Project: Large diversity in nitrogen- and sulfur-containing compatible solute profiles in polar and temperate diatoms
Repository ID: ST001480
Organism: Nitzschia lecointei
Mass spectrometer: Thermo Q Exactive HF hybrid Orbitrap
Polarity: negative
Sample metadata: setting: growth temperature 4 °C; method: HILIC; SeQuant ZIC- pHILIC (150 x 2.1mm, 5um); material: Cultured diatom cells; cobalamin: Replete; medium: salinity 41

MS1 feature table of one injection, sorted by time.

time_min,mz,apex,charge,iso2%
9.49,207.979,6.1e5,1,70
9.49,105.018,3.3e5,-,-
9.49,140.975,2.7e5,-,-
9.49,198.954,1.2e5,-,-
9.49,145.061,8.3e4,-,-
9.51,155.016,5.6e5,-,-
9.51,74.939,3.2e5,-,-
9.52,187.097,4.4e5,-,-
9.52,144.969,9.3e4,-,-
9.54,168.012,2.8e5,-,-
9.54,87.971,2.8e5,-,-
9.54,112.998,1.7e5,-,-
9.54,198.078,1.2e5,-,-
9.54,202.073,8.4e4,-,-
9.54,119.024,6.7e4,-,-
9.54,183.067,6.7e4,-,-
9.54,225.089,6.4e4,-,-
9.54,106.922,6.2e4,-,-
9.54,329.483,4.7e4,-,-
9.54,177.040,4.7e4,-,-
9.54,205.083,3.7e4,-,-
9.55,110.925,3.0e5,-,-
9.55,164.839,2.7e5,-,-
9.55,162.842,2.7e5,-,-
9.55,142.972,2.5e5,-,-
9.55,125.945,7.9e4,-,-
9.55,103.998,5.3e4,-,-
9.55,194.804,4.3e4,-,-
9.56,218.040,7.3e4,-,-
9.58,216.043,1.6e5,-,-
9.58,381.141,8.1e4,-,-
9.58,172.007,5.9e4,-,-
9.58,137.891,4.0e4,-,-
9.58,108.056,3.9e4,-,-
9.60,184.007,3.9e5,-,-
9.60,112.922,2.6e5,-,-
9.60,168.077,5.7e4,-,-
9.60,101.060,4.5e4,-,-
9.61,60.967,2.6e5,-,-
9.61,153.916,1.0e5,-,-
9.61,125.035,1.0e5,-,-
9.61,154.117,6.7e4,-,-
9.61,169.097,6.5e4,-,-
9.63,60.982,2.1e5,-,-
9.64,168.009,2.6e5,-,-
9.64,224.972,2.3e5,-,-
9.64,189.994,1.0e5,-,-
9.64,226.039,9.8e4,-,-
9.64,251.071,8.0e4,-,-
9.66,249.938,2.0e5,-,-
9.66,193.013,1.7e5,-,-
9.66,242.115,1.6e5,-,-
9.66,213.973,1.2e5,-,-
9.66,99.019,1.1e5,-,-
9.67,114.030,1.3e5,-,-
9.67,172.957,1.1e5,-,-
9.67,181.069,1.1e5,-,-
9.69,224.959,2.5e5,-,-
9.69,213.961,1.5e5,-,-
9.69,262.933,1.2e5,-,-
9.69,81.952,6.9e4,-,-
9.70,335.034,2.7e5,-,-
9.70,286.912,2.7e5,-,-
9.70,247.941,2.6e5,-,-
9.70,232.925,2.1e5,-,-
9.70,260.936,1.8e5,-,-
9.70,154.053,1.3e5,-,-
9.70,228.953,1.1e5,-,-
9.70,443.823,1.1e5,-,-
9.70,226.956,1.0e5,-,-
9.70,312.909,1.0e5,-,-
9.70,126.903,9.4e4,-,-
9.70,153.525,7.6e4,-,-
9.70,74.024,7.4e4,-,-
9.70,211.001,6.2e4,-,-
9.70,94.956,5.7e4,-,-
9.72,60.983,7.0e5,-,-
9.72,210.931,3.3e5,-,-
9.72,130.022,2.7e5,-,-
9.72,211.964,2.5e5,-,-
9.72,179.056,2.4e5,-,-
9.72,155.910,2.2e5,-,-
9.72,157.908,1.7e5,-,-
9.72,203.092,1.7e5,-,-
9.72,288.909,1.1e5,-,-
9.72,98.973,8.6e4,-,-
9.72,154.511,8.1e4,-,-
9.72,256.060,6.4e4,-,-
9.73,163.024,6.3e5,-,-
9.73,211.977,3.4e5,-,-
9.73,103.003,2.2e5,-,-
9.73,215.033,1.6e5,-,-
9.73,209.934,1.1e5,-,-
9.73,443.805,9.2e4,-,-
9.73,226.969,8.7e4,-,-
9.73,282.121,7.8e4,-,-
9.73,242.104,7.5e4,-,-
9.75,330.919,1.1e5,-,-
9.76,165.040,7.1e5,-,-
9.76,85.028,4.8e5,-,-
